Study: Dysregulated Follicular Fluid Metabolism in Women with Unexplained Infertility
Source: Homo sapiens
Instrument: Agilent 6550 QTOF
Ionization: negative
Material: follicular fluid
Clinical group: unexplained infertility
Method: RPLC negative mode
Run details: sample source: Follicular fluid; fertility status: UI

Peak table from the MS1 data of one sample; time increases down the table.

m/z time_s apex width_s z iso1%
178.9722 1284 8.7e2 28 - -
130.9885 1284 7.7e2 64 - -
220.9806 1284 5.6e2 27 - -
258.7585 1284 5.5e2 46 - -
320.7356 1284 4.8e2 20 - -
219.0029 1284 3.6e2 9 - -
208.8389 1284 3.6e2 6 - -
230.9531 1285 8.8e2 12 - -
110.9045 1285 8.7e2 101 - -
202.8230 1285 5.4e2 21 - -
315.8278 1285 5.2e2 19 - -
182.9816 1285 4.8e2 6 - -
168.9854 1285 4.3e2 15 - -
248.9914 1285 3.6e2 7 - -
318.9830 1285 3.3e2 12 - -
248.9166 1285 2.8e2 14 - -
406.8942 1286 1.1e3 89 - -
159.8412 1286 9.0e2 40 - -
208.8967 1286 5.3e2 10 - -
288.8727 1286 4.2e2 13 - -
284.9939 1286 3.1e2 8 - -
154.9450 1288 1.7e3 21 - -
222.8385 1288 7.2e2 49 - -
202.9554 1288 7.0e2 35 - -
258.9948 1288 4.3e2 12 - -
298.9019 1288 2.5e2 12 - -
212.8909 1289 7.2e2 10 - -
331.9139 1289 6.3e2 34 - -
236.8937 1289 5.3e2 25 - -
224.9922 1289 5.0e2 5 - -
208.9796 1289 4.7e2 13 - -
186.9940 1289 4.6e2 27 - -
280.9823 1289 3.8e2 18 - -
160.9116 1290 1.0e3 39 - -
176.9137 1290 6.0e2 18 - -
230.9000 1290 4.2e2 17 - -
140.9923 1290 2.8e2 9 - -
204.9819 1291 5.5e2 16 - -
286.9069 1291 3.6e2 10 - -
178.9886 1291 3.4e2 12 - -
256.9500 1293 7.2e2 13 - -
202.7978 1294 6.1e2 45 - -
192.8833 1294 5.1e2 6 - -
196.9805 1294 3.7e2 9 - -
226.9891 1295 4.3e2 23 - -
266.9814 1295 4.0e2 19 - -
408.8948 1295 3.4e2 13 - -
340.9965 1296 4.2e2 27 - -
128.9934 1296 3.9e2 11 - -
171.0169 1296 3.7e2 10 - -
210.9440 1297 6.7e2 31 - -
198.9928 1297 5.2e2 10 - -
308.9889 1297 3.6e2 13 - -
208.9292 1298 1.2e3 203 - -
256.7621 1298 8.5e2 8 - -
210.9268 1298 8.0e2 17 - -
180.9839 1298 7.9e2 6 - -
296.9446 1298 5.8e2 17 - -
194.9017 1298 5.5e2 8 - -
208.8414 1298 3.8e2 18 - -
180.9695 1300 9.0e2 5 - -
228.9554 1300 6.1e2 25 - -
232.9804 1300 5.4e2 42 - -
176.9108 1300 4.9e2 12 - -
134.9138 1300 4.8e2 27 - -
266.7738 1300 4.7e2 7 - -
117.9227 1300 4.5e2 8 - -
187.8673 1300 3.9e2 15 - -
102.9525 1300 3.3e2 8 - -
252.9866 1300 3.3e2 13 - -
280.9794 1301 6.6e2 20 - -
144.9426 1301 3.7e2 29 - -
175.8360 1301 3.5e2 9 - -
286.8742 1301 3.2e2 8 - -
279.2270 1301 3.1e2 26 - -
258.8120 1302 7.4e2 10 - -
214.9209 1302 5.6e2 60 - -
191.8117 1302 5.5e2 7 - -
216.9845 1302 5.0e2 31 - -
120.9336 1302 5.0e2 21 - -
298.9916 1302 4.3e2 16 - -
261.8085 1302 4.3e2 20 - -
276.9827 1302 3.3e2 7 - -
150.9427 1302 3.1e2 11 - -
260.7806 1303 8.2e2 73 - -
274.9884 1303 5.4e2 17 - -
323.0025 1303 3.3e2 13 - -
248.9907 1304 3.9e2 9 - -
180.8543 1305 5.7e2 28 - -
284.9870 1305 3.1e2 16 - -
230.9825 1306 6.4e2 35 - -
286.9847 1306 5.3e2 8 - -
292.9771 1306 4.0e2 7 - -
272.8993 1307 6.8e2 9 - -
260.9255 1307 6.0e2 17 - -
210.8374 1307 4.0e2 8 - -
174.9949 1307 3.9e2 16 - -
170.8822 1307 3.4e2 9 - -
256.7584 1308 4.9e2 7 - -
165.8335 1309 6.7e2 100 - -
112.9016 1309 5.4e2 18 - -
258.9914 1309 5.0e2 9 - -
136.8602 1309 4.9e2 26 - -
133.8812 1309 4.7e2 17 - -
146.9838 1309 4.4e2 13 - -
166.9894 1309 4.0e2 12 - -
252.9378 1311 7.7e2 70 - -
268.9075 1311 5.8e2 9 - -
121.0261 1311 5.1e2 73 - -
224.9899 1311 4.9e2 8 - -
204.9851 1312 8.7e2 60 - -
228.8499 1312 5.2e2 19 - -
168.9864 1312 5.1e2 9 - -
181.8935 1312 4.1e2 27 - -
288.8694 1312 4.0e2 14 - -
302.9814 1312 3.8e2 11 - -
252.8883 1312 3.6e2 8 - -
196.9809 1312 3.3e2 7 - -
180.9755 1313 1.0e3 10 - -
178.9756 1313 8.3e2 22 - -
170.9836 1313 5.9e2 17 - -
408.8897 1313 4.0e2 15 - -
182.9840 1313 3.8e2 18 - -
177.8405 1314 7.6e2 41 - -
178.8495 1314 5.0e2 13 - -
310.9080 1314 4.9e2 34 - -
144.9879 1314 4.3e2 29 - -
317.8242 1314 3.3e2 8 - -
312.9049 1315 6.3e2 17 - -
228.9871 1315 5.8e2 19 - -
140.9506 1315 5.4e2 21 - -
248.9933 1315 4.2e2 19 - -
238.8894 1315 3.0e2 11 - -
171.0151 1316 4.9e2 13 - -
208.9786 1316 3.6e2 12 - -
331.9153 1317 6.9e2 10 - -
308.9923 1317 5.2e2 23 - -
263.8448 1317 4.5e2 30 - -
152.9921 1317 4.3e2 24 - -
282.9777 1317 3.9e2 10 - -
292.9784 1317 3.3e2 9 - -
194.9825 1318 4.2e2 10 - -
208.9979 1318 2.6e2 13 - -
242.9819 1319 7.6e2 18 - -
296.9447 1319 6.3e2 19 - -
200.9522 1319 4.5e2 8 - -
216.9133 1319 3.9e2 16 - -
210.9438 1320 6.6e2 11 - -
216.9851 1320 6.3e2 50 - -
254.7648 1320 5.5e2 37 - -
240.9843 1320 4.0e2 9 - -
212.9892 1320 3.5e2 7 - -
179.8390 1321 7.0e2 14 - -
268.9084 1321 6.7e2 13 - -
154.9880 1321 5.6e2 53 - -
142.9889 1321 4.7e2 93 - -
176.9158 1321 4.0e2 8 - -
114.9301 1324 5.5e2 8 - -
208.8407 1324 4.4e2 19 - -
186.9940 1324 4.3e2 10 - -
262.9889 1325 6.0e2 13 - -
300.9867 1325 3.8e2 14 - -
102.9528 1325 2.9e2 6 - -
272.9018 1326 5.8e2 27 - -
162.9973 1326 5.3e2 19 - -
180.8539 1326 4.0e2 13 - -
258.9955 1326 3.9e2 14 - -
159.8428 1327 8.8e2 8 - -
208.9805 1327 5.0e2 4 - -
274.9838 1327 4.0e2 7 - -
407.8939 1327 3.7e2 13 - -
257.9190 1327 3.2e2 9 - -
228.9845 1328 5.6e2 23 - -
220.9785 1328 5.6e2 16 - -
322.7337 1328 4.1e2 11 - -
182.9827 1328 4.0e2 6 - -
373.0043 1328 3.7e2 6 - -
317.8264 1328 2.7e2 12 - -
256.8168 1329 6.3e2 39 - -
260.9251 1329 5.2e2 7 - -
332.9953 1329 3.3e2 9 - -
258.8139 1330 6.7e2 60 - -
222.8358 1330 4.8e2 9 - -
154.9853 1330 4.5e2 6 - -
320.7356 1330 4.5e2 35 - -
372.9257 1330 4.3e2 16 - -
112.9183 1330 3.4e2 7 - -
232.9213 1331 1.1e3 16 - -
178.9709 1331 5.7e2 11 - -
265.8439 1331 5.7e2 20 - -
171.0156 1331 5.0e2 21 - -
130.9622 1331 4.2e2 8 - -
256.9492 1331 4.0e2 6 - -
284.9912 1331 3.7e2 15 - -
154.9467 1332 1.4e3 29 - -
278.9370 1332 4.3e2 11 - -
298.9002 1332 3.2e2 9 - -
140.9920 1332 3.1e2 9 - -
260.7799 1333 8.0e2 32 - -
270.7924 1333 6.3e2 23 - -
